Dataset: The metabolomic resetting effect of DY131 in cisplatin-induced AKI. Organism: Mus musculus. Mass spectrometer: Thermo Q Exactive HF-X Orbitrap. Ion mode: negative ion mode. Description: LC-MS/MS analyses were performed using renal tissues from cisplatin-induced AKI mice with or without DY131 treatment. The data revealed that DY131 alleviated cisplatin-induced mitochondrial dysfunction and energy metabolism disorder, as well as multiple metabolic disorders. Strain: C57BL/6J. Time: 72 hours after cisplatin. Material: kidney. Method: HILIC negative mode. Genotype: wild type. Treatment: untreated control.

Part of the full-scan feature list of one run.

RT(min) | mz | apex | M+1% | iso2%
3.32 | 514.284 | 5.3e6 | 30 | -
3.32 | 245.012 | 4.0e6 | 8 | -
3.32 | 761.581 | 1.7e6 | 47 | -
3.32 | 759.566 | 9.2e5 | 43 | -
3.32 | 113.023 | 6.2e5 | - | -
3.32 | 202.107 | 4.7e5 | - | -
3.32 | 800.590 | 3.8e5 | 42 | 16
3.32 | 276.072 | 3.3e5 | - | -
3.32 | 112.050 | 2.7e5 | - | -
3.33 | 111.019 | 2.9e6 | - | -
3.33 | 141.016 | 9.3e5 | - | -
3.33 | 137.985 | 8.6e5 | - | -
3.33 | 117.018 | 3.1e5 | - | -
3.33 | 165.983 | 2.9e5 | - | -
3.33 | 197.056 | 2.7e5 | - | -
3.35 | 155.000 | 9.3e5 | - | -
3.35 | 206.081 | 7.0e5 | - | -
3.35 | 201.024 | 4.9e5 | - | -
3.35 | 256.013 | 3.0e5 | - | -
3.36 | 512.269 | 6.1e5 | 25 | -
3.38 | 871.690 | 4.5e5 | 44 | -
3.38 | 869.674 | 4.4e5 | 51 | -
3.39 | 172.097 | 5.4e6 | 9 | -
3.39 | 174.022 | 4.6e5 | - | -
3.41 | 256.068 | 4.2e5 | - | -
3.42 | 157.035 | 3.0e7 | 5 | -
3.42 | 114.030 | 3.0e6 | - | -
3.42 | 97.003 | 2.0e6 | - | -
3.42 | 162.041 | 1.7e6 | 6 | -
3.42 | 95.951 | 4.7e5 | - | -
3.42 | 140.009 | 3.5e5 | - | -
3.44 | 204.066 | 9.1e6 | - | -
3.44 | 103.039 | 3.5e6 | 4 | -
3.44 | 160.075 | 1.1e6 | - | -
3.44 | 859.602 | 3.8e5 | 37 | -
3.44 | 220.064 | 2.8e5 | - | -
3.45 | 188.034 | 2.6e6 | 11 | -
3.45 | 144.044 | 1.7e6 | - | -
3.45 | 350.110 | 4.6e5 | - | -
3.47 | 192.065 | 3.0e7 | 11 | -
3.47 | 894.631 | 5.3e5 | 76 | -
3.47 | 74.023 | 4.2e5 | - | -
3.47 | 737.536 | 3.7e5 | - | -
3.48 | 761.581 | 7.0e6 | 40 | 11
3.48 | 759.566 | 3.5e6 | 46 | -
3.48 | 687.543 | 5.0e5 | 43 | -
3.48 | 800.590 | 3.0e5 | 55 | -
3.48 | 685.529 | 2.7e5 | 41 | -
3.50 | 170.081 | 1.8e6 | - | -
3.50 | 224.165 | 2.9e5 | 16 | -
3.51 | 139.983 | 8.8e6 | - | -
3.51 | 141.979 | 8.1e5 | - | -
3.51 | 514.283 | 5.7e5 | 25 | -
3.51 | 181.050 | 5.5e5 | - | -
3.53 | 129.018 | 7.9e5 | - | -
3.54 | 626.345 | 1.1e6 | 39 | -
3.54 | 228.124 | 3.4e5 | - | -
3.56 | 178.050 | 3.2e7 | 10 | -
3.56 | 602.347 | 8.6e5 | 27 | 14
3.56 | 184.097 | 3.6e5 | - | -
3.57 | 223.081 | 1.7e6 | - | -
3.57 | 183.081 | 9.4e5 | - | -
3.57 | 163.060 | 4.3e5 | - | -
3.59 | 885.551 | 1.1e7 | 51 | 16
3.59 | 909.550 | 3.6e6 | 57 | 21
3.59 | 172.097 | 1.6e6 | 7 | -
3.59 | 883.532 | 1.2e6 | 46 | -
3.59 | 254.139 | 6.3e5 | - | -
3.59 | 273.007 | 5.7e5 | 13 | -
3.59 | 843.537 | 3.0e5 | - | -
3.59 | 130.086 | 2.7e5 | - | -
3.60 | 101.023 | 3.3e6 | 5 | -
3.60 | 881.519 | 2.6e6 | 52 | -
3.60 | 578.345 | 1.1e6 | 33 | -
3.60 | 216.123 | 6.7e5 | - | -
3.62 | 857.519 | 2.1e6 | 48 | 18
3.62 | 524.278 | 1.1e6 | 30 | -
3.62 | 117.055 | 7.6e5 | - | -
3.62 | 115.039 | 4.7e5 | - | -
3.62 | 462.297 | 2.6e5 | 22 | -
3.63 | 500.277 | 1.3e6 | 27 | -
3.65 | 158.081 | 1.8e7 | 8 | -
3.65 | 834.528 | 1.8e6 | 53 | 24
3.65 | 231.077 | 5.6e5 | - | -
3.66 | 810.530 | 6.0e6 | 49 | 15
3.66 | 190.053 | 1.6e6 | - | -
3.66 | 508.340 | 1.3e6 | - | -
3.66 | 806.495 | 1.0e6 | 53 | -
3.66 | 808.509 | 5.8e5 | - | -
3.66 | 135.049 | 4.3e5 | - | -
3.66 | 268.155 | 4.1e5 | - | -
3.66 | 861.550 | 3.9e5 | 52 | -
3.66 | 436.283 | 3.6e5 | - | -
3.66 | 781.504 | 3.4e5 | - | -
3.66 | 245.012 | 2.7e5 | - | -
3.68 | 582.377 | 6.5e6 | 29 | 6
3.68 | 782.497 | 1.5e6 | 46 | 13
3.69 | 580.361 | 1.2e6 | - | -
3.71 | 514.285 | 3.5e6 | 27 | -
3.71 | 578.345 | 9.3e5 | - | -
